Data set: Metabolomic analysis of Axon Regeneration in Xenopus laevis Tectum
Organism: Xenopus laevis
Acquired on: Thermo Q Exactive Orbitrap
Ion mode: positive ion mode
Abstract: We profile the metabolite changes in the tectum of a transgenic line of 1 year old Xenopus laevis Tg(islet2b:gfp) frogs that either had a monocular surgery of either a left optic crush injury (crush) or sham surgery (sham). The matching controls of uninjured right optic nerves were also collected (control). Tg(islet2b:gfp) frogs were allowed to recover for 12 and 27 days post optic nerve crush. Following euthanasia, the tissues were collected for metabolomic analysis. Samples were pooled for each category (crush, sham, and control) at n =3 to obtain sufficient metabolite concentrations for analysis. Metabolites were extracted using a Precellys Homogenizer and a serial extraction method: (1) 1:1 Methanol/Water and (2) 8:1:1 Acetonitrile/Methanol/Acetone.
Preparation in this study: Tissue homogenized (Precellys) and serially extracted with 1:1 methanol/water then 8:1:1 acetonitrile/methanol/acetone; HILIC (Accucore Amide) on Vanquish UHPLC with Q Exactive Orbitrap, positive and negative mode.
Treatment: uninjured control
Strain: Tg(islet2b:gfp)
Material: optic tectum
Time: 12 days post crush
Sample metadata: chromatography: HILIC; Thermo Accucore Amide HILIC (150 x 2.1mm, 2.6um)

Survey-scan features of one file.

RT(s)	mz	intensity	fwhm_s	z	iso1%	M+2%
866	256.2990	1.3e5	4	1	19	-
866	336.2732	1.2e5	4	1	21	-
866	256.1746	1.2e5	13	1	11	-
866	313.1974	1.1e5	14	-	-	-
866	217.1040	1.1e5	4	1	7	-
866	132.1017	1.1e5	4	-	-	-
866	278.2317	1.0e5	4	1	12	-
866	116.1070	1.0e5	4	-	-	-
866	100.1123	9.9e4	13	-	-	-
868	349.1821	9.5e4	14	1	15	-
871	113.1073	1.5e6	5	1	7	-
871	279.0924	1.2e6	4	1	18	2
871	352.1813	1.0e6	4	1	22	2
871	111.0917	6.3e5	8	-	-	-
871	324.1501	5.0e5	4	1	21	-
871	125.1071	4.7e5	13	1	7	-
871	146.1172	2.6e5	4	1	7	-
871	139.1226	2.6e5	13	1	9	-
871	203.1749	2.6e5	4	-	-	-
871	353.1441	2.5e5	14	-	-	-
871	263.0880	2.4e5	15	-	-	-
871	130.1588	2.3e5	13	-	-	-
871	196.2054	2.3e5	13	1	15	-
871	620.4348	2.3e5	13	-	-	-
871	182.1898	2.2e5	13	1	13	-
871	240.1798	1.9e5	4	1	11	-
871	118.1226	1.8e5	4	-	-	-
871	144.9818	1.8e5	4	-	-	-
871	141.1382	1.6e5	13	1	8	-
871	300.2006	1.6e5	14	1	15	-
871	193.1331	1.5e5	4	1	11	-
871	708.4870	1.3e5	13	-	-	-
871	284.2058	1.2e5	8	1	12	-
871	132.1017	1.2e5	4	-	-	-
871	432.2789	1.2e5	14	1	22	-
871	277.1131	9.4e4	15	1	19	-
875	105.0424	1.8e5	13	1	4	-
875	88.1124	1.7e5	4	-	-	-
875	83.0608	1.3e5	13	-	-	-
875	389.1763	1.2e5	5	-	-	-
876	74.0969	1.3e6	3	-	-	-
878	146.1172	2.6e5	4	1	7	-
878	203.1749	2.1e5	6	1	13	-
878	282.3146	1.3e5	7	1	22	-
880	104.1071	7.8e5	5	-	-	-
882	88.1124	1.5e5	3	-	-	-
884	105.0425	1.4e6	4	1	4	-
884	102.0916	1.4e6	4	1	5	-
884	105.1105	7.6e5	4	1	5	-
884	332.3302	5.0e5	4	1	24	-
884	102.1280	3.8e5	4	1	5	-
884	83.0608	2.9e5	4	-	-	-
884	273.1665	2.4e5	4	1	12	-
884	146.1172	2.3e5	4	1	9	-
884	298.3096	2.0e5	4	-	-	-
884	304.2991	1.9e5	4	1	23	-
884	305.1563	1.9e5	4	-	-	-
884	75.1003	1.6e5	4	-	-	-
884	167.1539	1.6e5	4	-	-	-
884	118.1227	1.6e5	4	-	-	-
884	282.3148	1.5e5	4	1	18	-
884	95.0607	1.5e5	4	-	-	-
884	261.1302	1.4e5	4	-	-	-
884	349.1824	1.3e5	4	-	-	-
884	256.2992	1.3e5	4	-	-	-
884	79.9902	1.2e5	6	-	-	-
884	360.3614	1.2e5	4	1	25	-
884	313.1977	1.1e5	4	-	-	-
884	217.1042	1.0e5	4	-	-	-
888	74.0969	4.7e5	3	-	-	-
890	168.1572	6.8e5	5	-	-	-
890	125.1072	6.2e5	3	-	-	-
890	144.9818	4.9e5	3	1	5	50
890	155.1441	3.2e5	3	-	-	-
890	115.1230	1.7e5	4	-	-	-
890	150.1274	1.7e5	4	-	-	-
893	102.1279	1.1e6	5	-	-	-
893	83.0608	9.8e5	3	-	-	-
893	75.1003	6.4e5	3	-	-	-
893	81.0452	1.6e5	3	-	-	-
893	537.3381	1.5e5	12	-	-	-
893	123.0790	1.4e5	3	-	-	-
893	95.0607	1.3e5	3	-	-	-
893	101.1076	1.1e5	3	-	-	-
893	669.4164	9.5e4	12	1	37	-
894	79.9902	4.5e5	3	-	-	-
894	393.2082	2.7e5	12	-	-	-
894	493.3120	1.5e5	10	1	26	-
894	581.3641	1.2e5	9	1	38	-
894	87.0920	1.1e5	4	-	-	-
894	625.3903	1.0e5	9	1	40	-
898	132.1017	1.5e6	4	1	7	-
898	167.1539	1.4e6	4	1	13	13
898	282.3147	1.3e6	4	1	22	5
898	118.1226	1.3e6	4	1	6	-
898	304.2990	1.2e6	4	1	25	-
898	263.0881	1.1e6	4	1	24	4
898	273.1664	9.5e5	4	1	15	-
898	256.2991	9.2e5	4	1	19	-
898	360.3613	9.0e5	4	1	21	-
898	155.1441	8.0e5	4	-	-	-
898	300.3252	8.0e5	4	1	19	-
898	146.9800	7.7e5	4	-	-	-
898	116.1070	7.6e5	4	-	-	-
898	217.1041	6.5e5	4	1	8	-
898	193.1331	5.6e5	4	-	-	-
898	141.1383	5.4e5	4	-	-	-
898	153.1382	5.4e5	4	-	-	-
898	305.1561	5.3e5	4	1	14	-
898	240.1798	5.1e5	5	-	-	-
898	277.1133	5.1e5	4	1	22	-
898	296.2940	5.0e5	4	-	-	-
898	296.2423	4.8e5	5	-	-	-
898	346.3094	4.8e5	4	1	22	-
898	119.1179	4.7e5	4	-	-	-
898	313.1975	4.6e5	4	1	16	-
898	453.2084	4.5e5	4	1	18	-
898	336.2733	4.5e5	4	-	-	-
898	409.1823	4.4e5	4	-	-	-
898	365.1562	4.2e5	4	-	-	-
898	261.1301	4.1e5	4	-	-	-
898	342.3357	3.7e5	4	-	-	-
898	497.2344	3.6e5	4	-	-	-
898	205.1906	3.6e5	4	-	-	-
898	215.1249	3.5e5	4	-	-	-
898	321.1301	3.3e5	4	1	29	-
898	118.0863	3.3e5	4	-	-	-
898	354.1476	2.9e5	4	-	-	-
898	150.1274	2.8e5	5	-	-	-
898	312.2888	2.8e5	4	-	-	-
898	349.1822	2.8e5	12	-	-	-
898	114.1278	2.6e5	4	-	-	-
898	337.1453	2.5e5	5	1	24	-
898	127.1228	2.5e5	4	-	-	-
898	371.0912	2.4e5	4	1	22	-
898	553.3121	2.4e5	4	1	36	-
898	330.3145	2.4e5	5	-	-	-
898	597.3382	2.3e5	4	1	42	-
898	328.2319	2.3e5	5	-	-	-
898	541.2607	2.3e5	4	-	-	-
898	160.1329	2.3e5	4	-	-	-
898	251.1846	2.2e5	4	-	-	-
898	641.3643	2.2e5	4	1	31	-
898	250.2006	2.2e5	5	-	-	-
898	331.2080	2.1e5	8	-	-	-
898	270.2784	2.1e5	4	-	-	-
898	268.2110	2.0e5	8	-	-	-
898	122.0964	2.0e5	4	-	-	-
898	183.1619	1.9e5	4	-	-	-
898	278.2318	1.9e5	5	-	-	-
898	193.1808	1.9e5	5	-	-	-
898	212.1487	1.8e5	5	-	-	-
898	387.0860	1.8e5	4	-	-	-
898	129.1385	1.8e5	5	-	-	-
898	188.1640	1.8e5	5	-	-	-
898	318.2783	1.8e5	5	-	-	-
898	136.1118	1.7e5	5	-	-	-
898	348.3251	1.7e5	5	-	-	-
898	277.1041	1.7e5	4	-	-	-
898	195.1223	1.7e5	5	-	-	-
898	280.2992	1.6e5	5	-	-	-
898	255.1560	1.6e5	5	-	-	-
898	120.0807	1.6e5	6	-	-	-
898	350.1658	1.5e5	4	-	-	-
898	729.4167	1.5e5	4	1	36	-
898	302.2834	1.5e5	5	-	-	-
898	372.2580	1.5e5	4	-	-	-
898	585.2867	1.4e5	5	-	-	-
898	318.2913	1.4e5	5	-	-	-
898	202.1796	1.4e5	4	-	-	-
898	375.1610	1.4e5	4	-	-	-
898	629.3132	1.4e5	5	-	-	-
898	158.1536	1.4e5	4	-	-	-
898	495.0892	1.3e5	4	-	-	-
898	226.9509	1.3e5	4	-	-	-
898	233.0780	1.3e5	5	-	-	-
898	169.1695	1.3e5	4	-	-	-
898	374.3407	1.3e5	5	-	-	-
898	685.3904	1.3e5	4	1	42	-
898	141.1019	1.3e5	4	-	-	-
898	172.1692	1.2e5	7	-	-	-
898	254.2835	1.2e5	5	-	-	-
898	564.3573	1.2e5	8	-	-	-
898	155.1539	1.2e5	4	-	-	-
898	516.3879	1.2e5	5	-	-	-
898	222.1694	1.2e5	5	-	-	-
898	173.0781	1.2e5	5	-	-	-
898	277.0770	1.2e5	4	-	-	-
898	156.0418	1.2e5	4	-	-	-
898	525.2867	1.2e5	8	-	-	-
898	405.0521	1.1e5	4	-	-	-
898	221.1854	1.1e5	7	-	-	-
898	148.1328	1.1e5	5	-	-	-
898	169.1331	1.1e5	4	-	-	-
898	314.3044	1.1e5	5	-	-	-
898	479.0944	1.1e5	4	-	-	-
898	116.1434	1.1e5	5	-	-	-
898	140.0679	1.1e5	5	-	-	-
898	392.1955	1.1e5	4	-	-	-
898	602.2354	1.1e5	8	-	-	-
898	135.0147	1.0e5	5	-	-	-
898	428.3359	1.0e5	6	-	-	-
898	174.1485	1.0e5	5	-	-	-
898	560.4140	1.0e5	5	-	-	-
898	144.1380	1.0e5	5	-	-	-
898	117.1023	1.0e5	5	-	-	-
898	509.2863	1.0e5	4	-	-	-
898	228.2680	9.8e4	4	-	-	-
898	340.3201	9.7e4	5	-	-	-
898	108.0809	9.7e4	4	-	-	-
898	451.1928	9.5e4	7	-	-	-
898	380.2127	9.5e4	4	-	-	-
